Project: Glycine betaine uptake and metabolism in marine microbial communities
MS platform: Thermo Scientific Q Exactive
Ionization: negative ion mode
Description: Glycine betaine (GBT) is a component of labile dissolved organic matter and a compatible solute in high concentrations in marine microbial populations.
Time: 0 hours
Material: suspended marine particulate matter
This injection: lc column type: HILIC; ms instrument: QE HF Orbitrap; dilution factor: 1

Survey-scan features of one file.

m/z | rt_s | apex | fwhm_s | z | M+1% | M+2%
175.062 | 482 | 2.9e5 | 5 | - | - | -
95.024 | 482 | 2.8e5 | 13 | - | - | -
96.911 | 482 | 2.5e5 | 31 | - | - | -
189.078 | 482 | 2.4e5 | 6 | - | - | -
172.062 | 482 | 2.1e5 | 12 | - | - | -
178.072 | 482 | 1.9e5 | 20 | - | - | -
97.040 | 482 | 1.8e5 | 8 | - | - | -
161.083 | 482 | 1.1e5 | 6 | - | - | -
80.011 | 483 | 2.4e5 | 42 | - | - | -
171.847 | 484 | 1.8e5 | 52 | - | - | -
146.024 | 486 | 7.7e4 | 7 | - | - | -
100.039 | 488 | 1.1e5 | 11 | - | - | -
214.077 | 488 | 9.8e4 | 9 | - | - | -
89.023 | 490 | 1.2e5 | 8 | - | - | -
94.913 | 491 | 3.8e5 | 5 | - | - | -
124.051 | 491 | 3.3e5 | 14 | - | - | -
171.138 | 491 | 1.9e5 | 36 | - | - | -
74.023 | 491 | 1.3e5 | 6 | - | - | -
60.967 | 492 | 4.9e5 | 5 | - | - | -
131.083 | 492 | 1.5e5 | 18 | - | - | -
304.681 | 492 | 1.2e5 | 18 | - | - | -
107.024 | 493 | 2.2e5 | 18 | - | - | -
220.767 | 493 | 1.4e5 | 10 | - | - | -
96.008 | 493 | 9.5e4 | 10 | - | - | -
72.992 | 493 | 1.1e5 | 9 | - | - | -
61.027 | 494 | 3.2e5 | 49 | - | - | -
90.970 | 495 | 3.7e5 | 49 | - | - | -
114.935 | 495 | 3.5e5 | 8 | - | - | -
76.969 | 495 | 2.0e5 | 37 | - | - | -
92.049 | 495 | 1.4e5 | 44 | - | - | -
306.678 | 495 | 1.1e5 | 8 | - | - | -
116.927 | 496 | 5.4e5 | 24 | - | - | -
137.035 | 496 | 1.0e5 | 13 | - | - | -
74.993 | 497 | 4.4e5 | 50 | - | - | -
60.957 | 497 | 3.5e5 | 24 | - | - | -
164.035 | 497 | 2.1e5 | 36 | - | - | -
61.010 | 497 | 1.8e5 | 15 | - | - | -
140.965 | 497 | 1.2e5 | 12 | - | - | -
105.045 | 499 | 7.2e5 | 4 | - | - | -
68.013 | 499 | 7.2e5 | 4 | - | - | -
133.051 | 499 | 6.7e5 | 4 | - | - | -
159.067 | 499 | 6.3e5 | 7 | - | - | -
186.078 | 499 | 6.2e5 | 4 | - | - | -
157.051 | 499 | 6.1e5 | 6 | - | - | -
147.067 | 499 | 5.7e5 | 8 | - | - | -
131.035 | 499 | 5.7e5 | 4 | - | - | -
99.019 | 499 | 5.7e5 | 4 | - | - | -
130.040 | 499 | 5.5e5 | 5 | - | - | -
122.035 | 499 | 5.4e5 | 4 | - | - | -
150.066 | 499 | 5.2e5 | 5 | - | - | -
95.024 | 499 | 5.0e5 | 8 | - | - | -
175.062 | 499 | 4.8e5 | 5 | - | - | -
138.066 | 499 | 4.7e5 | 4 | - | - | -
82.029 | 499 | 4.6e5 | 7 | - | - | -
110.035 | 499 | 4.5e5 | 4 | - | - | -
81.045 | 499 | 4.3e5 | 8 | - | - | -
173.082 | 499 | 4.2e5 | 5 | - | - | -
111.055 | 499 | 3.5e5 | 7 | - | - | -
96.056 | 499 | 2.9e5 | 6 | - | - | -
227.945 | 499 | 2.2e5 | 35 | - | - | -
151.062 | 499 | 2.1e5 | 21 | - | - | -
125.035 | 499 | 1.7e5 | 14 | - | - | -
239.140 | 499 | 9.0e4 | 5 | - | - | -
165.894 | 501 | 2.1e5 | 9 | - | - | -
261.729 | 501 | 1.7e5 | 8 | - | - | -
180.957 | 502 | 1.3e5 | 6 | - | - | -
117.018 | 502 | 1.0e5 | 10 | - | - | -
257.734 | 503 | 4.4e5 | 7 | - | - | -
259.732 | 503 | 3.4e5 | 8 | - | - | -
163.896 | 503 | 1.7e5 | 16 | - | - | -
255.736 | 503 | 1.3e5 | 5 | - | - | -
125.899 | 504 | 1.3e5 | 24 | - | - | -
176.817 | 505 | 1.2e5 | 10 | - | - | -
89.023 | 505 | 9.6e4 | 8 | - | - | -
346.872 | 506 | 2.4e5 | 12 | - | - | -
211.786 | 506 | 1.6e5 | 10 | - | - | -
240.871 | 506 | 9.2e4 | 8 | - | - | -
91.029 | 507 | 6.3e5 | 14 | - | - | -
92.024 | 507 | 4.8e5 | 8 | - | - | -
123.901 | 507 | 4.2e5 | 16 | - | - | -
61.027 | 507 | 3.5e5 | 8 | - | - | -
213.784 | 507 | 3.3e5 | 9 | - | - | -
178.815 | 507 | 2.5e5 | 10 | - | - | -
114.019 | 507 | 1.9e5 | 46 | - | - | -
348.870 | 507 | 1.6e5 | 10 | - | - | -
60.870 | 508 | 5.1e5 | 9 | - | - | -
215.781 | 508 | 2.4e5 | 9 | - | - | -
124.051 | 508 | 1.9e5 | 38 | - | - | -
171.067 | 509 | 4.3e5 | 5 | - | - | -
138.874 | 509 | 3.6e5 | 12 | - | - | -
136.877 | 509 | 3.5e5 | 12 | - | - | -
171.831 | 510 | 4.9e5 | 22 | - | - | -
184.927 | 510 | 1.7e5 | 14 | - | - | -
129.091 | 510 | 1.4e5 | 50 | - | - | -
140.872 | 510 | 1.3e5 | 10 | - | - | -
167.836 | 512 | 7.2e5 | 26 | - | - | -
135.894 | 512 | 3.7e5 | 31 | - | - | -
61.004 | 512 | 3.2e5 | 16 | - | - | -
182.929 | 512 | 3.1e5 | 12 | - | - | -
174.839 | 512 | 2.1e5 | 8 | - | - | -
178.858 | 512 | 1.7e5 | 54 | - | - | -
103.998 | 513 | 1.0e5 | 12 | - | - | -
172.841 | 513 | 1.0e5 | 7 | - | - | -
210.059 | 514 | 1.5e5 | 28 | - | - | -
137.035 | 514 | 1.3e5 | 16 | - | - | -
162.066 | 514 | 1.2e5 | 5 | - | - | -
60.967 | 515 | 6.3e5 | 25 | - | - | -
180.859 | 515 | 2.9e5 | 36 | - | - | -
208.061 | 515 | 1.1e5 | 18 | - | - | -
61.017 | 516 | 3.9e5 | 20 | - | - | -
159.905 | 516 | 2.3e5 | 22 | - | - | -
61.017 | 517 | 3.9e5 | 9 | - | - | -
122.035 | 517 | 3.3e5 | 5 | - | - | -
110.035 | 517 | 2.9e5 | 6 | - | - | -
65.997 | 517 | 2.8e5 | 11 | - | - | -
257.939 | 517 | 2.3e5 | 8 | - | - | -
137.891 | 517 | 1.9e5 | 16 | - | - | -
132.899 | 517 | 1.9e5 | 20 | - | - | -
108.019 | 517 | 1.8e5 | 23 | - | - | -
96.056 | 517 | 1.7e5 | 10 | - | - | -
60.958 | 517 | 1.6e5 | 6 | - | - | -
138.066 | 517 | 1.6e5 | 21 | - | - | -
72.008 | 517 | 1.4e5 | 23 | - | - | -
176.836 | 517 | 8.2e4 | 6 | - | - | -
268.801 | 518 | 1.5e5 | 28 | - | - | -
179.860 | 518 | 1.1e5 | 45 | - | - | -
84.008 | 519 | 2.4e5 | 15 | - | - | -
115.039 | 519 | 1.5e5 | 22 | - | - | -
60.973 | 519 | 1.4e5 | 8 | - | - | -
92.049 | 519 | 1.1e5 | 44 | - | - | -
180.052 | 520 | 1.5e5 | 18 | - | - | -
177.859 | 521 | 1.9e5 | 54 | - | - | -
63.999 | 521 | 1.2e5 | 6 | - | - | -
248.054 | 521 | 1.0e5 | 6 | - | - | -
131.035 | 522 | 3.0e5 | 13 | - | - | -
157.051 | 522 | 2.8e5 | 10 | - | - | -
227.941 | 522 | 2.0e5 | 51 | - | - | -
373.972 | 522 | 9.2e4 | 9 | - | - | -
61.027 | 523 | 2.5e5 | 10 | - | - | -
174.860 | 523 | 2.1e5 | 49 | - | - | -
378.968 | 523 | 2.0e5 | 12 | - | - | -
152.883 | 523 | 1.7e5 | 26 | - | - | -
339.897 | 523 | 1.5e5 | 13 | - | - | -
188.847 | 523 | 1.0e5 | 14 | - | - | -
199.170 | 523 | 9.1e4 | 19 | - | - | -
208.934 | 524 | 3.7e5 | 17 | - | - | -
152.029 | 524 | 1.5e5 | 21 | - | - | -
205.159 | 524 | 1.5e5 | 27 | - | - | -
380.965 | 524 | 1.5e5 | 10 | - | - | -
210.842 | 524 | 1.2e5 | 20 | - | - | -
286.912 | 524 | 1.0e5 | 16 | - | - | -
341.895 | 524 | 1.0e5 | 11 | - | - | -
232.925 | 524 | 8.8e4 | 6 | - | - | -
110.925 | 525 | 2.4e5 | 15 | - | - | -
306.931 | 525 | 1.6e5 | 13 | - | - | -
342.895 | 525 | 1.4e5 | 10 | - | - | -
375.969 | 525 | 1.2e5 | 12 | - | - | -
281.939 | 525 | 1.2e5 | 12 | - | - | -
381.966 | 525 | 1.0e5 | 9 | - | - | -
282.940 | 525 | 8.7e4 | 7 | - | - | -
114.919 | 525 | 7.8e4 | 9 | - | - | -
189.016 | 526 | 4.0e5 | 13 | - | - | -
301.936 | 526 | 1.9e5 | 13 | - | - | -
191.013 | 526 | 1.4e5 | 8 | - | - | -
270.798 | 526 | 1.1e5 | 23 | - | - | -
164.839 | 526 | 3.6e5 | 5 | - | - | -
162.842 | 526 | 3.5e5 | 4 | - | - | -
303.934 | 526 | 2.2e5 | 11 | - | - | -
188.015 | 526 | 2.0e5 | 9 | - | - | -
166.835 | 526 | 1.9e5 | 9 | - | - | -
376.971 | 526 | 1.6e5 | 12 | - | - | -
210.931 | 526 | 1.6e5 | 16 | - | - | -
182.861 | 526 | 1.5e5 | 27 | - | - | -
72.992 | 526 | 1.4e5 | 7 | - | - | -
304.934 | 526 | 1.4e5 | 11 | - | - | -
74.961 | 526 | 1.3e5 | 19 | - | - | -
137.940 | 526 | 1.3e5 | 16 | - | - | -
182.856 | 526 | 1.3e5 | 13 | - | - | -
101.023 | 526 | 1.0e5 | 19 | - | - | -
279.942 | 526 | 9.6e4 | 10 | - | - | -
284.936 | 526 | 7.7e4 | 12 | - | - | -
87.019 | 526 | 7.0e4 | 10 | - | - | -
133.015 | 527 | 2.8e5 | 14 | - | - | -
136.012 | 527 | 1.6e5 | 9 | - | - | -
115.075 | 528 | 3.0e5 | 55 | - | - | -
177.078 | 528 | 1.1e5 | 7 | - | - | -
186.018 | 529 | 4.5e5 | 12 | - | - | -
61.008 | 529 | 1.1e5 | 8 | - | - | -
96.921 | 530 | 2.7e5 | 73 | - | - | -
150.886 | 530 | 1.9e5 | 20 | - | - | -
188.092 | 530 | 1.2e5 | 28 | - | - | -
212.948 | 530 | 1.0e5 | 7 | - | - | -
117.018 | 530 | 9.4e4 | 6 | - | - | -
173.828 | 530 | 6.7e4 | 11 | - | - | -
165.019 | 532 | 2.7e5 | 75 | - | - | -
189.078 | 532 | 1.3e5 | 7 | - | - | -
156.042 | 532 | 1.0e5 | 9 | - | - | -
266.804 | 532 | 1.0e5 | 14 | - | - | -
284.268 | 532 | 9.8e4 | 13 | - | - | -
89.023 | 532 | 7.8e4 | 17 | - | - | -
60.979 | 533 | 1.2e5 | 28 | - | - | -
94.956 | 533 | 9.1e4 | 14 | - | - | -
60.870 | 534 | 4.6e5 | 4 | - | - | -
108.936 | 534 | 7.0e4 | 6 | - | - | -
169.097 | 534 | 6.9e4 | 13 | - | - | -
196.064 | 535 | 9.3e4 | 31 | - | - | -
74.024 | 536 | 1.3e5 | 27 | - | - | -
214.078 | 536 | 6.2e4 | 8 | - | - | -
103.998 | 537 | 1.2e5 | 18 | - | - | -
208.845 | 537 | 8.0e4 | 11 | - | - | -
208.061 | 539 | 9.8e4 | 9 | - | - | -
204.825 | 539 | 9.3e4 | 19 | - | - | -
140.975 | 540 | 7.2e4 | 6 | - | - | -
132.056 | 541 | 7.1e5 | 6 | - | - | -
145.051 | 541 | 5.0e5 | 6 | - | - | -
131.035 | 541 | 3.5e5 | 7 | - | - | -
130.040 | 541 | 2.6e5 | 7 | - | - | -
157.051 | 541 | 2.4e5 | 7 | - | - | -
186.078 | 541 | 1.9e5 | 8 | - | - | -
65.013 | 541 | 5.0e5 | 7 | - | - | -
92.024 | 541 | 4.2e5 | 5 | - | - | -
133.051 | 541 | 3.0e5 | 6 | - | - | -
136.051 | 541 | 2.6e5 | 4 | - | - | -
159.067 | 541 | 2.5e5 | 7 | - | - | -
110.035 | 541 | 1.9e5 | 6 | - | - | -
147.067 | 541 | 1.7e5 | 11 | - | - | -
144.056 | 541 | 1.7e5 | 15 | - | - | -
162.067 | 541 | 1.3e5 | 18 | - | - | -
123.055 | 541 | 1.3e5 | 9 | - | - | -
146.071 | 541 | 1.2e5 | 8 | - | - | -
61.004 | 541 | 1.1e5 | 13 | - | - | -
97.040 | 541 | 9.4e4 | 10 | - | - | -
60.869 | 542 | 4.1e5 | 8 | - | - | -
201.113 | 542 | 1.4e5 | 11 | - | - | -
61.027 | 543 | 1.7e5 | 9 | - | - | -
60.983 | 544 | 7.4e5 | 14 | - | - | -
72.008 | 544 | 7.5e4 | 16 | - | - | -
197.808 | 544 | 7.4e4 | 17 | - | - | -
189.078 | 545 | 1.8e5 | 8 | - | - | -
118.040 | 546 | 2.6e5 | 6 | - | - | -
61.017 | 546 | 1.9e5 | 17 | - | - | -
128.034 | 546 | 7.1e4 | 10 | - | - | -
111.019 | 546 | 6.7e4 | 8 | - | - | -
61.002 | 547 | 6.7e5 | 6 | - | - | -
61.036 | 548 | 1.9e5 | 26 | - | - | -
60.870 | 549 | 3.2e5 | 10 | - | - | -
289.070 | 549 | 7.3e4 | 6 | - | - | -
214.080 | 550 | 7.5e4 | 9 | - | - | -
129.091 | 551 | 1.1e5 | 25 | - | - | -
72.992 | 551 | 1.1e5 | 58 | - | - | -
156.997 | 551 | 6.9e4 | 19 | - | - | -
284.268 | 551 | 5.9e4 | 17 | - | - | -
156.911 | 553 | 6.4e4 | 10 | - | - | -
270.112 | 553 | 6.2e4 | 12 | - | - | -
61.027 | 554 | 1.2e5 | 21 | - | - | -
69.008 | 554 | 6.4e4 | 27 | - | - | -
121.040 | 554 | 5.7e4 | 9 | - | - | -
288.877 | 555 | 7.1e4 | 32 | - | - | -
60.957 | 556 | 1.1e5 | 6 | - | - | -
96.008 | 556 | 6.7e4 | 34 | - | - | -
137.891 | 556 | 6.6e4 | 9 | - | - | -
170.833 | 556 | 6.1e4 | 10 | - | - | -
250.977 | 556 | 5.0e4 | 7 | - | - | -
248.053 | 557 | 1.4e5 | 42 | - | - | -
199.170 | 557 | 7.9e4 | 26 | - | - | -
60.974 | 557 | 7.9e4 | 12 | - | - | -
61.009 | 557 | 6.5e4 | 18 | - | - | -
152.995 | 557 | 3.9e4 | 9 | - | - | -
60.967 | 558 | 2.8e5 | 6 | - | - | -
246.057 | 558 | 2.7e5 | 68 | - | - | -
128.900 | 558 | 1.3e5 | 14 | - | - | -
60.870 | 559 | 3.3e5 | 13 | - | - | -
185.082 | 559 | 5.3e4 | 14 | - | - | -
169.097 | 559 | 3.8e4 | 6 | - | - | -
173.082 | 560 | 1.6e5 | 15 | - | - | -
60.979 | 560 | 1.2e5 | 9 | - | - | -
210.059 | 560 | 5.4e4 | 13 | - | - | -
124.121 | 561 | 6.5e4 | 11 | - | - | -
119.024 | 561 | 5.7e4 | 7 | - | - | -
213.089 | 561 | 5.7e4 | 12 | - | - | -
138.066 | 562 | 9.2e4 | 13 | - | - | -
125.035 | 562 | 8.4e4 | 29 | - | - | -
286.880 | 563 | 9.2e4 | 31 | - | - | -
227.939 | 563 | 8.5e4 | 9 | - | - | -
173.046 | 563 | 4.5e4 | 11 | - | - | -
100.039 | 563 | 4.4e4 | 14 | - | - | -
137.940 | 564 | 6.8e4 | 48 | - | - | -
97.040 | 564 | 5.0e4 | 8 | - | - | -
217.108 | 565 | 9.1e4 | 10 | - | - | -
311.169 | 565 | 5.6e4 | 16 | - | - | -
102.055 | 565 | 4.0e4 | 12 | - | - | -
146.071 | 567 | 6.7e4 | 19 | - | - | -
87.019 | 568 | 5.9e4 | 14 | - | - | -
184.062 | 568 | 4.2e4 | 11 | - | - | -
195.044 | 568 | 3.7e4 | 16 | - | - | -
127.075 | 569 | 1.0e5 | 14 | - | - | -
412.148 | 569 | 9.3e4 | 11 | - | - | -
72.008 | 569 | 4.4e4 | 5 | - | - | -
171.066 | 570 | 3.7e5 | 13 | - | - | -
149.046 | 570 | 7.6e4 | 11 | - | - | -
108.019 | 570 | 6.8e4 | 16 | - | - | -
103.014 | 570 | 4.7e4 | 20 | - | - | -
136.862 | 570 | 6.5e5 | 4 | - | - | -
257.939 | 570 | 2.8e5 | 5 | - | - | -
176.858 | 570 | 2.0e5 | 4 | - | - | -
138.859 | 570 | 1.3e5 | 4 | - | - | -
90.009 | 570 | 1.2e5 | 8 | - | - | -
188.092 | 570 | 9.3e4 | 14 | - | - | -
227.941 | 570 | 8.2e4 | 11 | - | - | -
125.899 | 570 | 8.2e4 | 21 | - | - | -
259.936 | 570 | 7.9e4 | 3 | - | - | -
61.037 | 570 | 4.1e4 | 7 | - | - | -
96.976 | 571 | 1.0e5 | 16 | - | - | -
60.983 | 572 | 3.5e5 | 9 | - | - | -
60.870 | 572 | 1.9e5 | 5 | - | - | -
305.977 | 573 | 5.1e4 | 14 | - | - | -
227.939 | 574 | 6.5e4 | 12 | - | - | -
194.804 | 574 | 4.2e4 | 13 | - | - | -
250.049 | 574 | 4.1e4 | 21 | - | - | -
108.901 | 574 | 3.2e4 | 7 | - | - | -
128.009 | 575 | 5.1e4 | 11 | - | - | -
99.008 | 575 | 3.9e4 | 15 | - | - | -
244.986 | 575 | 3.4e4 | 8 | - | - | -
106.922 | 576 | 7.8e4 | 15 | - | - | -
356.983 | 576 | 7.7e4 | 12 | - | - | -
299.986 | 576 | 6.9e4 | 10 | - | - | -
358.980 | 576 | 4.1e4 | 9 | - | - | -
463.987 | 576 | 3.5e4 | 9 | - | - | -
61.001 | 577 | 3.4e5 | 4 | - | - | -
329.483 | 577 | 7.3e4 | 22 | - | - | -
354.986 | 577 | 6.7e4 | 10 | - | - | -
179.034 | 577 | 4.9e4 | 12 | - | - | -
187.097 | 578 | 2.6e5 | 13 | - | - | -
303.980 | 578 | 1.2e5 | 10 | - | - | -
256.236 | 578 | 5.0e4 | 10 | - | - | -
331.480 | 578 | 4.3e4 | 7 | - | - | -
185.010 | 578 | 3.6e4 | 9 | - | - | -
244.083 | 579 | 3.9e5 | 13 | - | - | -
61.004 | 579 | 9.4e4 | 7 | - | - | -
91.966 | 579 | 5.5e4 | 14 | - | - | -
61.009 | 579 | 4.0e4 | 7 | - | - | -
228.865 | 579 | 3.7e4 | 8 | - | - | -
197.973 | 580 | 2.5e5 | 16 | - | - | -
123.948 | 580 | 1.4e5 | 15 | - | - | -
409.986 | 580 | 6.5e4 | 10 | - | - | -
127.942 | 580 | 6.5e4 | 14 | - | - | -
110.916 | 580 | 3.4e4 | 6 | - | - | -
195.976 | 581 | 5.1e5 | 16 | - | - | -
140.975 | 581 | 4.6e5 | 16 | - | - | -
87.971 | 581 | 4.0e5 | 16 | - | - | -
193.979 | 581 | 3.8e5 | 16 | - | - | -
74.939 | 581 | 3.2e5 | 19 | - | - | -
89.968 | 581 | 2.6e5 | 15 | - | - | -
144.969 | 581 | 1.7e5 | 16 | - | - | -
125.945 | 581 | 1.3e5 | 16 | - | - | -
301.983 | 581 | 1.3e5 | 13 | - | - | -
462.990 | 581 | 8.7e4 | 13 | - | - | -
108.919 | 581 | 8.2e4 | 9 | - | - | -
464.986 | 581 | 6.6e4 | 19 | - | - | -
113.923 | 581 | 4.9e4 | 30 | - | - | -
460.992 | 581 | 4.9e4 | 9 | - | - | -
407.989 | 581 | 3.3e4 | 8 | - | - | -
142.972 | 582 | 5.1e5 | 16 | - | - | -
184.007 | 582 | 3.9e5 | 134 | - | - | -
112.984 | 582 | 3.4e5 | 57 | - | - | -
250.976 | 582 | 9.3e4 | 13 | - | - | -
246.982 | 582 | 7.5e4 | 13 | - | - | -
328.485 | 582 | 7.1e4 | 12 | - | - | -
199.970 | 582 | 5.5e4 | 15 | - | - | -
157.036 | 583 | 4.9e4 | 10 | - | - | -
245.086 | 584 | 5.6e4 | 9 | - | - | -
121.040 | 584 | 3.9e4 | 8 | - | - | -
225.089 | 585 | 4.1e4 | 6 | - | - | -
126.903 | 586 | 2.0e5 | 38 | - | - | -
167.012 | 586 | 1.7e5 | 13 | - | - | -
114.919 | 586 | 1.1e5 | 52 | - | - | -
94.956 | 586 | 8.6e4 | 10 | - | - | -
100.970 | 587 | 7.6e4 | 16 | - | - | -
154.017 | 588 | 7.1e5 | 9 | - | - | -
144.869 | 588 | 6.1e5 | 9 | - | - | -
146.866 | 588 | 5.7e5 | 20 | - | - | -
110.925 | 588 | 4.9e5 | 40 | - | - | -
60.967 | 588 | 3.8e5 | 8 | - | - | -
148.863 | 588 | 2.1e5 | 11 | - | - | -
150.886 | 588 | 7.4e4 | 6 | - | - | -
134.883 | 589 | 5.8e5 | 8 | - | - | -
291.067 | 589 | 3.0e5 | 6 | - | - | -
112.922 | 590 | 3.4e5 | 52 | - | - | -
60.870 | 590 | 3.3e5 | 11 | - | - | -
164.839 | 590 | 2.3e5 | 3 | - | - | -
159.905 | 590 | 2.1e5 | 6 | - | - | -
215.032 | 590 | 2.1e5 | 9 | - | - | -
162.842 | 590 | 1.5e5 | 6 | - | - | -
152.883 | 590 | 1.4e5 | 6 | - | - | -
74.961 | 590 | 8.8e4 | 8 | - | - | -
268.801 | 590 | 6.3e4 | 9 | - | - | -
136.891 | 591 | 6.1e5 | 6 | - | - | -
61.017 | 591 | 5.3e5 | 8 | - | - | -
135.894 | 591 | 2.5e5 | 6 | - | - | -
92.959 | 591 | 2.1e5 | 16 | - | - | -
